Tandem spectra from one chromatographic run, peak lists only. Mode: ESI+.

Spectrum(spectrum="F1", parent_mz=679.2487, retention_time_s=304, mz=np.array([337.1022, 338.1048, 351.2127, 365.1336, 366.1362, 367.1376, 367.2050, 369.1637, 385.1866, 387.2041, 677.3810]), intensity=np.array([46, 12, 3, 100, 21, 5, 2, 2, 3, 6, 2]))

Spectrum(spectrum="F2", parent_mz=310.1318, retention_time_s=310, mz=np.array([67.0540, 93.0705, 95.0503, 105.0318, 105.0678, 107.0838, 123.0829, 131.0005, 133.1004, 135.0782, 145.1017, 149.0997, 157.0987, 165.0926, 173.1297, 215.0203, 275.1996, 290.2027, 310.1333]), intensity=np.array([17, 21, 17, 17, 53, 20, 19, 18, 25, 21, 19, 21, 18, 20, 22, 21, 24, 20, 100]))

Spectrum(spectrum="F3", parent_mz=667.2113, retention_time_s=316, mz=np.array([169.0992, 227.1407, 287.1626, 335.1798, 335.2179, 337.1024, 338.1066, 339.1100, 351.1815, 351.2151, 353.0977, 353.1896, 353.2207, 354.0978, 354.2016, 355.1014, 369.1938, 387.1768, 455.1918, 489.2078, 549.2268, 609.2471, 610.2458, 665.3409, 665.4363]), intensity=np.array([5, 7, 3, 8, 5, 100, 24, 3, 3, 3, 82, 4, 3, 13, 2, 4, 4, 2, 2, 2, 7, 15, 3, 3, 3]))

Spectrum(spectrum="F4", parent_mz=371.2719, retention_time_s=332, mz=np.array([81.0702, 107.0840, 123.0787, 125.0946, 149.0581, 211.0161, 247.1163, 281.2108, 297.0773, 300.0593, 315.0820, 325.0671, 328.0536, 335.1891, 343.0796, 344.0841, 353.1950, 358.1036, 369.2551, 371.2743]), intensity=np.array([2, 3, 2, 2, 3, 3, 3, 2, 5, 3, 3, 6, 5, 3, 100, 18, 5, 16, 2, 30]))

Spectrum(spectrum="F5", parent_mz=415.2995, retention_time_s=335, mz=np.array([85.0277, 105.0368, 105.0698, 109.0996, 119.0863, 144.1006, 145.0491, 149.0576, 157.0503, 163.1152, 215.0202, 233.0682, 237.2183, 259.0836, 265.1224, 339.2526, 353.1822, 412.3011, 413.2881, 415.3013]), intensity=np.array([28, 4, 3, 4, 4, 6, 3, 4, 3, 3, 7, 4, 3, 5, 4, 8, 4, 5, 14, 100]))

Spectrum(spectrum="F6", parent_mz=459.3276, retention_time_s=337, mz=np.array([93.0703, 125.0977, 149.0585, 197.0093, 215.0231, 280.2644, 353.1962, 417.0840, 457.3114, 459.3257]), intensity=np.array([2, 2, 5, 2, 4, 3, 2, 2, 16, 100]))

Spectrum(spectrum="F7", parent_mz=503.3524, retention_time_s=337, mz=np.array([135.1182, 149.0947, 205.0836, 233.0779, 247.0851, 285.0623, 501.2783, 501.3297, 503.3519]), intensity=np.array([2, 4, 2, 3, 2, 2, 8, 11, 100]))

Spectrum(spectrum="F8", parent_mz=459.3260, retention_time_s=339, mz=np.array([105.0329, 109.1018, 111.0780, 139.0770, 149.0581, 159.1147, 247.0867, 247.1235, 267.0522, 285.0652, 321.1512, 334.0928, 335.1891, 353.1962, 371.2095, 389.0893, 457.2601, 457.3107, 459.3275]), intensity=np.array([4, 2, 3, 2, 10, 2, 5, 4, 2, 4, 3, 5, 2, 3, 4, 2, 6, 11, 100]))

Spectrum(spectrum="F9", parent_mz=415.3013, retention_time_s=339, mz=np.array([85.0268, 95.0869, 105.0318, 109.1016, 129.0997, 130.0837, 188.0693, 215.0247, 227.1251, 229.1124, 245.0683, 247.1192, 265.1329, 285.0616, 303.1500, 413.2864, 415.3003]), intensity=np.array([6, 7, 5, 5, 4, 6, 5, 6, 4, 8, 5, 6, 14, 5, 4, 12, 100]))

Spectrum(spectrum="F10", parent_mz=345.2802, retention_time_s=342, mz=np.array([85.0281, 86.0310, 105.0332, 133.0263, 144.1007, 149.0578, 163.0747, 183.1725, 285.2047, 286.2079, 345.2812]), intensity=np.array([100, 4, 14, 3, 15, 5, 10, 7, 17, 4, 12]))

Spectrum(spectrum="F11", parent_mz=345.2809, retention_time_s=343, mz=np.array([85.0281, 86.0313, 95.0844, 105.0330, 133.0276, 144.1011, 149.0587, 163.0750, 183.1734, 201.1841, 285.2048, 286.2086, 345.2801]), intensity=np.array([100, 4, 3, 20, 2, 18, 4, 19, 7, 2, 14, 4, 9]))

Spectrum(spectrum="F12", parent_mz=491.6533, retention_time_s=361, mz=np.array([105.0328, 106.0363, 149.0588, 150.0620, 179.0005, 197.0110, 215.0212, 267.0528, 273.0754, 285.0629, 334.0948, 335.0976, 336.0922, 345.0629, 371.0786, 372.0823, 389.0885, 475.1046, 476.1081]), intensity=np.array([41, 3, 63, 7, 4, 7, 11, 6, 3, 9, 100, 13, 2, 3, 13, 2, 9, 30, 9]))

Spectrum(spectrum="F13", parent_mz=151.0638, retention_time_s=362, mz=np.array([77.0387, 78.0416, 95.0486, 96.0518, 105.0344, 106.0375, 149.0586]), intensity=np.array([27, 3, 35, 4, 100, 16, 17]))

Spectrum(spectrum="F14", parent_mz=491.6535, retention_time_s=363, mz=np.array([105.0328, 106.0364, 149.0587, 150.0620, 179.0004, 197.0108, 215.0210, 267.0524, 273.0757, 285.0629, 334.0947, 335.0976, 336.0923, 345.0632, 371.0778, 372.0810, 389.0886, 390.0923, 475.1041, 476.1069]), intensity=np.array([40, 3, 63, 7, 4, 7, 10, 7, 3, 9, 100, 13, 2, 3, 14, 3, 10, 2, 30, 8]))

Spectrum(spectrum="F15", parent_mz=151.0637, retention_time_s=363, mz=np.array([77.0388, 78.0419, 95.0487, 96.0521, 105.0344, 106.0376, 149.0584]), intensity=np.array([25, 3, 36, 4, 100, 15, 17]))

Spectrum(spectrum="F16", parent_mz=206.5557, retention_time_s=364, mz=np.array([56.9657, 77.0383, 95.0495, 105.0338, 106.0349, 117.0015, 149.0582, 150.9819, 151.9840, 160.9897, 165.9940, 168.9931, 178.9780, 178.9997, 180.0082, 197.0103, 198.0120]), intensity=np.array([5, 13, 21, 100, 6, 4, 4, 14, 4, 17, 3, 5, 5, 36, 4, 82, 5]))

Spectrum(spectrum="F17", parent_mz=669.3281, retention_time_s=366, mz=np.array([353.0765, 355.2141, 371.2100, 373.2244, 374.2276, 375.2272, 391.2346, 392.2372, 669.3276]), intensity=np.array([2, 11, 5, 100, 19, 3, 33, 7, 16]))

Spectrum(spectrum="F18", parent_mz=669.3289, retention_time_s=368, mz=np.array([337.1004, 353.0771, 355.2135, 356.2172, 371.2069, 373.2238, 374.2266, 375.2261, 391.2339, 392.2361, 396.2397, 669.3264]), intensity=np.array([2, 2, 12, 2, 6, 100, 19, 2, 34, 6, 2, 16]))

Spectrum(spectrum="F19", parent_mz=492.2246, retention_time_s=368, mz=np.array([105.0324, 106.0364, 149.0587, 150.0626, 179.0003, 184.0717, 197.0115, 215.0205, 267.0511, 273.0778, 285.0639, 334.0945, 335.0981, 345.0609, 371.0777, 373.2234, 389.0877, 475.1041, 476.1087]), intensity=np.array([37, 3, 66, 6, 3, 5, 7, 8, 5, 2, 9, 100, 9, 3, 12, 2, 10, 23, 6]))

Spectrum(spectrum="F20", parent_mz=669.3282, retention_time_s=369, mz=np.array([149.0578, 229.0722, 231.0853, 243.0880, 247.0831, 261.0995, 337.1009, 337.2023, 338.1087, 353.0761, 353.1970, 354.2008, 355.2123, 359.2220, 369.1926, 370.1953, 371.2083, 372.2114, 373.2234, 374.2288, 375.2294, 389.2177, 390.2222, 391.2329, 392.2397, 399.0807, 667.3085, 669.3287]), intensity=np.array([4, 4, 6, 4, 9, 11, 8, 3, 5, 8, 21, 3, 13, 3, 4, 3, 65, 16, 100, 24, 4, 23, 6, 33, 8, 3, 13, 20]))

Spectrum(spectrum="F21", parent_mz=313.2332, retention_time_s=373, mz=np.array([105.0329, 149.0586, 150.0625, 313.2333]), intensity=np.array([37, 100, 5, 12]))

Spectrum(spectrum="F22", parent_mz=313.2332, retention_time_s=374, mz=np.array([81.0703, 105.0327, 149.0586, 150.0618, 313.2325]), intensity=np.array([2, 37, 100, 6, 26]))

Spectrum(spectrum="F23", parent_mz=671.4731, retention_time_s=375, mz=np.array([243.0899, 247.0861, 261.0973, 337.1030, 338.1067, 353.1986, 355.2135, 356.2170, 371.2076, 372.2097, 373.2235, 374.2281, 375.2273, 389.2137, 391.2339, 392.2382, 396.2422, 669.3279, 669.4590, 671.4746]), intensity=np.array([2, 3, 4, 4, 3, 2, 24, 5, 11, 3, 100, 21, 3, 2, 41, 9, 2, 13, 4, 14]))

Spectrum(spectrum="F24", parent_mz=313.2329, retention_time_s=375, mz=np.array([105.0328, 149.0585, 150.0626, 293.2093, 313.2328]), intensity=np.array([38, 100, 5, 3, 36]))

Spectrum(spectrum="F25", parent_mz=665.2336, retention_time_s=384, mz=np.array([233.0667, 247.0835, 337.1030, 338.1069, 339.1090, 351.1184, 352.1211, 353.1280, 353.2016, 367.1796, 369.1961, 371.2094, 385.1911, 389.2154, 407.0538, 663.4177]), intensity=np.array([2, 2, 77, 15, 3, 100, 19, 3, 5, 4, 3, 12, 2, 4, 6, 3]))

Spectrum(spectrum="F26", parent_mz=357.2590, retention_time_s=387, mz=np.array([95.0851, 105.0322, 112.9915, 131.0046, 149.0554, 163.0749, 239.1303, 257.1417, 275.1524, 276.1566, 293.1637, 294.1661, 295.2070, 311.1885, 313.2141, 314.2198, 329.1960, 355.2704, 357.2591]), intensity=np.array([2, 4, 1, 2, 1, 6, 4, 4, 23, 2, 7, 1, 1, 3, 8, 2, 1, 1, 100]))

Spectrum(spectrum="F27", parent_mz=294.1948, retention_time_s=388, mz=np.array([81.0708, 91.0541, 95.0483, 95.0849, 105.0693, 107.0720, 109.0994, 112.0268, 112.9894, 120.0828, 121.0978, 123.1154, 131.0005, 131.0854, 149.0107, 151.1094, 166.0954, 167.0221, 179.1390, 215.0153, 223.0469, 239.1306, 257.1435, 274.2488, 275.1512, 275.2566, 276.1554, 292.2616]), intensity=np.array([7, 4, 5, 6, 6, 4, 5, 12, 8, 5, 4, 5, 42, 4, 73, 6, 5, 40, 4, 5, 10, 9, 24, 32, 100, 8, 17, 17]))

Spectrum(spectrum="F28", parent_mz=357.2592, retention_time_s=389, mz=np.array([95.0878, 105.0324, 123.0842, 133.0994, 149.0086, 149.0573, 163.0743, 257.1412, 275.1516, 276.1567, 293.1620, 311.1829, 313.2149, 329.2027, 355.2816, 357.2598]), intensity=np.array([1, 3, 1, 1, 2, 1, 5, 4, 16, 1, 3, 2, 5, 1, 2, 100]))

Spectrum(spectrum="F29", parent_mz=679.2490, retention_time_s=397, mz=np.array([337.1027, 338.1053, 339.1096, 365.1340, 366.1367]), intensity=np.array([100, 18, 3, 62, 13]))

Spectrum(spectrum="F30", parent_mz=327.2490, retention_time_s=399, mz=np.array([77.0041, 95.0861, 105.0329, 107.0851, 123.0776, 163.0733, 197.0106, 215.0199, 325.2422, 327.2486]), intensity=np.array([4, 3, 20, 3, 6, 4, 7, 13, 4, 100]))

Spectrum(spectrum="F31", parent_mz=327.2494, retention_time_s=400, mz=np.array([79.0540, 93.0705, 105.0338, 109.0989, 133.1003, 147.1159, 197.0115, 215.0220, 325.2128, 327.2495]), intensity=np.array([4, 4, 12, 6, 6, 5, 8, 11, 5, 100]))

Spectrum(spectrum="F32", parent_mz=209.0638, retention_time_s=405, mz=np.array([77.0386, 95.0494, 105.0325, 106.0370, 149.0566, 160.9898, 179.0018, 189.0402, 197.0099]), intensity=np.array([8, 24, 100, 6, 11, 10, 38, 6, 64]))

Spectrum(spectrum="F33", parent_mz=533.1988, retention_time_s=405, mz=np.array([105.0328, 106.0362, 149.0590, 163.0743, 164.0777, 179.0001, 197.0112, 209.0649, 215.0213, 240.0894, 295.0828, 301.1079, 302.1089, 313.0927, 319.0472, 341.0689, 359.0791, 362.1263, 363.1285, 381.0992, 382.1019, 399.1094, 400.1126, 503.1359, 504.1383, 505.1402, 521.1461, 522.1497]), intensity=np.array([94, 8, 3, 100, 14, 5, 9, 3, 15, 4, 4, 29, 3, 3, 3, 3, 4, 90, 11, 13, 3, 48, 13, 85, 26, 6, 33, 10]))

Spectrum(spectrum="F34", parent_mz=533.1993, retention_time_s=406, mz=np.array([105.0329, 106.0362, 149.0593, 163.0743, 164.0775, 179.0002, 197.0108, 209.0645, 215.0217, 240.0896, 249.0947, 295.0830, 301.1080, 313.0938, 319.0465, 341.0681, 359.0782, 362.1263, 363.1293, 381.0988, 382.1018, 399.1097, 400.1132, 503.1354, 504.1395, 505.1425, 521.1451, 522.1489]), intensity=np.array([95, 8, 4, 100, 12, 5, 9, 3, 15, 4, 3, 3, 24, 3, 3, 3, 4, 66, 8, 13, 3, 52, 12, 73, 25, 5, 27, 9]))

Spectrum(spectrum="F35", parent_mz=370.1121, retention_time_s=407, mz=np.array([77.0388, 95.0485, 105.0328, 106.0357, 150.9833, 163.0739, 164.0777, 209.0226, 253.0169, 311.0575, 357.0395]), intensity=np.array([3, 5, 100, 7, 3, 37, 4, 2, 8, 2, 3]))

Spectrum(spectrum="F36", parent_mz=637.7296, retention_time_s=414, mz=np.array([89.0602, 102.0673, 121.0663, 133.0862, 144.0774, 147.0802, 165.0912, 166.0927, 177.1123, 188.1045, 221.1431, 247.2068, 291.2337, 319.1968, 320.2001, 337.1081, 337.2070, 338.2097, 339.2139, 355.2180, 356.2235, 363.1858, 365.1397, 373.2288, 374.2286, 407.2034, 451.2326, 495.2587]), intensity=np.array([9, 3, 4, 16, 8, 3, 3, 5, 10, 3, 3, 12, 8, 14, 3, 6, 100, 18, 3, 53, 9, 3, 7, 7, 3, 5, 7, 5]))

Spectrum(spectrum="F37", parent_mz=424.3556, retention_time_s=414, mz=np.array([81.0730, 85.0310, 86.0343, 89.0631, 93.0736, 95.0899, 105.0366, 109.1041, 121.1064, 135.0856, 135.1210, 137.1371, 144.1056, 149.1385, 153.0010, 180.9929, 215.0284, 215.1491, 277.1017, 319.2028, 337.2148, 338.2229, 339.2173, 355.2274, 419.1913, 421.2817, 421.7803, 424.3553]), intensity=np.array([4, 81, 5, 4, 4, 6, 10, 9, 5, 3, 5, 4, 22, 4, 4, 5, 5, 3, 3, 8, 69, 12, 3, 18, 5, 5, 5, 100]))

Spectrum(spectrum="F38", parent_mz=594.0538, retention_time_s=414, mz=np.array([85.1039, 89.0623, 102.0697, 121.0682, 124.0851, 133.0898, 144.0815, 146.0992, 147.0842, 165.0962, 166.0948, 177.1174, 188.1093, 221.1453, 247.2137, 248.2171, 291.2414, 407.2166, 451.2455, 452.2464, 495.2709, 592.3739]), intensity=np.array([14, 75, 22, 54, 20, 100, 28, 15, 18, 19, 31, 51, 15, 23, 53, 14, 30, 37, 46, 12, 23, 12]))

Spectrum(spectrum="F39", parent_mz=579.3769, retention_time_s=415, mz=np.array([85.1036, 87.0467, 89.0625, 121.0681, 124.0848, 133.0896, 144.0806, 147.0848, 149.0995, 166.0957, 177.1174, 221.1445, 247.2133, 248.2177, 251.0861, 291.2403, 407.2158, 408.2210, 451.2418, 495.2711, 539.3016]), intensity=np.array([14, 11, 65, 38, 13, 100, 30, 17, 11, 15, 61, 12, 47, 12, 10, 24, 30, 12, 31, 32, 13]))

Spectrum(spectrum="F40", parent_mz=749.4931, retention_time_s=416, mz=np.array([85.1048, 89.0639, 102.0727, 121.0696, 124.0867, 133.0917, 144.0834, 146.1006, 147.0869, 165.0984, 166.0981, 177.1196, 188.1114, 210.1277, 221.1478, 232.1414, 247.2162, 248.2200, 291.2451, 292.2484, 363.1947, 407.2226, 451.2510, 495.2792, 746.4747, 746.9809, 747.4835, 749.4841]), intensity=np.array([2, 7, 2, 3, 3, 15, 5, 2, 2, 3, 5, 8, 3, 2, 3, 2, 11, 2, 7, 2, 1, 3, 4, 3, 9, 7, 5, 100]))

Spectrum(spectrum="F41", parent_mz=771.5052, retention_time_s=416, mz=np.array([85.1051, 89.0639, 102.0717, 121.0698, 124.0857, 133.0915, 134.0956, 144.0837, 146.1005, 147.0871, 165.0985, 166.0980, 177.1203, 188.1116, 210.1272, 221.1479, 232.1403, 247.2162, 248.2207, 291.2448, 292.2487, 407.2232, 451.2501, 495.2780, 768.4908, 768.9956, 769.5062, 771.4979]), intensity=np.array([2, 7, 2, 3, 2, 14, 2, 5, 2, 2, 2, 5, 8, 3, 2, 3, 2, 9, 1, 7, 2, 4, 4, 3, 8, 9, 6, 100]))

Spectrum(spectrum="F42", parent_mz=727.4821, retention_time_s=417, mz=np.array([85.1057, 87.0480, 89.0640, 102.0726, 121.0701, 124.0864, 133.0914, 144.0837, 147.0869, 155.1054, 165.0977, 166.0980, 177.1202, 188.1111, 210.1262, 221.1481, 247.2159, 248.2189, 291.2447, 292.2464, 363.1926, 407.2210, 451.2487, 495.2761, 724.4611, 724.9659, 725.4694, 725.9712]), intensity=np.array([11, 9, 64, 14, 26, 18, 100, 35, 13, 12, 17, 26, 61, 16, 11, 17, 62, 13, 49, 11, 10, 23, 26, 17, 75, 64, 29, 12]))

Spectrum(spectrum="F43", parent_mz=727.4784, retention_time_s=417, mz=np.array([85.1055, 87.0491, 89.0640, 102.0729, 121.0707, 124.0865, 131.0766, 133.0922, 144.0837, 147.0872, 165.0996, 166.0984, 175.1057, 177.1207, 188.1130, 210.1281, 221.1496, 247.2178, 248.2200, 291.2462, 363.1963, 407.2245, 451.2521, 495.2798, 724.4646, 724.9695, 725.4730, 727.4740]), intensity=np.array([1, 1, 8, 2, 3, 2, 1, 13, 5, 2, 2, 4, 1, 7, 2, 1, 2, 8, 1, 7, 2, 3, 4, 2, 10, 9, 4, 100]))

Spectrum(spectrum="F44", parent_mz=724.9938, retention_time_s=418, mz=np.array([87.0482, 89.0644, 102.0726, 121.0705, 124.0871, 131.0768, 133.0921, 144.0837, 147.0873, 155.1075, 165.0982, 166.0988, 175.1052, 177.1205, 188.1139, 210.1267, 221.1492, 232.1427, 247.2177, 248.2217, 291.2466, 292.2496, 365.1550, 407.2240, 451.2532, 495.2795, 721.5047, 722.5057]), intensity=np.array([12, 57, 10, 25, 14, 9, 100, 32, 16, 10, 18, 30, 11, 52, 11, 14, 21, 10, 67, 11, 56, 13, 8, 18, 26, 16, 8, 10]))

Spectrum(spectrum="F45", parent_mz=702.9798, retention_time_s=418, mz=np.array([80.0591, 85.1053, 87.0486, 89.0644, 102.0732, 121.0706, 124.0867, 131.0762, 133.0924, 144.0840, 147.0872, 155.1071, 165.0989, 166.0988, 175.1059, 177.1212, 188.1122, 210.1272, 221.1491, 247.2177, 248.2207, 291.2460, 292.2498, 363.1971, 365.1551, 407.2236, 451.2504, 495.2789]), intensity=np.array([8, 9, 11, 59, 10, 29, 16, 9, 100, 30, 13, 9, 21, 25, 8, 57, 18, 12, 15, 66, 13, 57, 10, 8, 70, 20, 27, 17]))

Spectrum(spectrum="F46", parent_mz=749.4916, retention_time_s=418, mz=np.array([85.1049, 89.0642, 121.0709, 124.0881, 133.0926, 144.0836, 147.0882, 149.1038, 155.1070, 165.0983, 166.0992, 177.1209, 188.1120, 210.1271, 221.1470, 247.2177, 248.2223, 273.2366, 291.2459, 292.2471, 407.2244, 451.2530, 495.2808, 683.4482, 746.4786, 746.9839, 747.4877, 749.4886]), intensity=np.array([1, 7, 3, 2, 13, 6, 2, 2, 1, 3, 4, 7, 3, 2, 2, 8, 2, 1, 6, 1, 4, 4, 3, 1, 9, 8, 4, 100]))

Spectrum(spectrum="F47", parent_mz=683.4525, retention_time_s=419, mz=np.array([85.1061, 89.0646, 102.0735, 121.0712, 124.0869, 133.0929, 144.0848, 147.0881, 165.0992, 166.0998, 177.1211, 188.1127, 247.2185, 291.2475, 337.1219, 338.1250, 341.2857, 363.1988, 365.1562, 366.1589, 407.2268, 451.2541, 495.2816, 680.4375, 680.9406, 681.4434, 681.9410, 683.4474]), intensity=np.array([1, 7, 2, 4, 2, 10, 3, 2, 2, 3, 6, 2, 8, 5, 2, 2, 2, 1, 4, 4, 3, 3, 2, 12, 9, 5, 1, 100]))

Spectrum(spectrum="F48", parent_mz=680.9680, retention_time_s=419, mz=np.array([87.0486, 89.0640, 102.0730, 121.0706, 124.0870, 133.0927, 144.0847, 146.1012, 147.0878, 155.1072, 165.0991, 166.0983, 177.1214, 188.1130, 221.1501, 247.2191, 248.2219, 291.2465, 292.2527, 337.1220, 338.1248, 341.2833, 365.1553, 366.1596, 407.2257, 451.2554, 495.2836, 677.4800]), intensity=np.array([6, 27, 6, 15, 6, 48, 15, 5, 7, 5, 8, 10, 24, 7, 7, 34, 5, 20, 5, 42, 12, 6, 100, 24, 10, 10, 8, 8]))

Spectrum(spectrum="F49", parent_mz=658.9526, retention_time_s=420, mz=np.array([85.1055, 87.0484, 89.0646, 102.0731, 121.0706, 124.0869, 131.0759, 133.0930, 144.0847, 147.0871, 149.1035, 155.1075, 165.0993, 166.0987, 175.1046, 177.1213, 188.1135, 210.1298, 221.1505, 247.2185, 248.2225, 291.2472, 292.2536, 363.1945, 365.1566, 407.2228, 451.2538, 495.2833]), intensity=np.array([15, 13, 72, 11, 42, 22, 9, 100, 34, 18, 15, 8, 24, 30, 8, 55, 15, 11, 20, 87, 15, 51, 13, 13, 18, 25, 32, 25]))

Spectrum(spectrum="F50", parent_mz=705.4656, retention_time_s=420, mz=np.array([85.1068, 89.0645, 102.0719, 121.0710, 124.0874, 133.0929, 144.0851, 147.0878, 149.1032, 165.0995, 166.0992, 177.1207, 188.1140, 210.1275, 221.1507, 247.2187, 291.2477, 363.1974, 365.1555, 366.1583, 407.2250, 451.2563, 495.2803, 702.4517, 702.9583, 703.4582, 703.9648, 705.4622]), intensity=np.array([1, 8, 1, 3, 2, 11, 5, 2, 1, 2, 3, 6, 2, 1, 1, 7, 6, 1, 29, 6, 3, 3, 2, 10, 8, 4, 1, 100]))

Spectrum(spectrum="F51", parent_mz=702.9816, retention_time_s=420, mz=np.array([89.0646, 102.0735, 121.0710, 124.0869, 133.0923, 135.0872, 144.0844, 147.0871, 149.1045, 155.1074, 165.0997, 166.0991, 175.1058, 177.1216, 188.1127, 221.1498, 247.2193, 248.2235, 291.2477, 292.2515, 363.1967, 365.1559, 366.1573, 407.0765, 407.2249, 451.2529, 495.2816, 701.4343]), intensity=np.array([46, 9, 26, 10, 80, 8, 27, 14, 12, 8, 12, 30, 10, 44, 14, 13, 51, 11, 39, 8, 8, 100, 10, 7, 18, 17, 12, 7]))

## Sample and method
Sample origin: Homo sapiens
Mass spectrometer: maXis
Preparation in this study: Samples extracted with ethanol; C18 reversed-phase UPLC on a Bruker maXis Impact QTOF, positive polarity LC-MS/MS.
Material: feces
Method: C18 RP-UPLC maXis Impact positive mode
Clinical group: healthy late preterm infant
Keywords: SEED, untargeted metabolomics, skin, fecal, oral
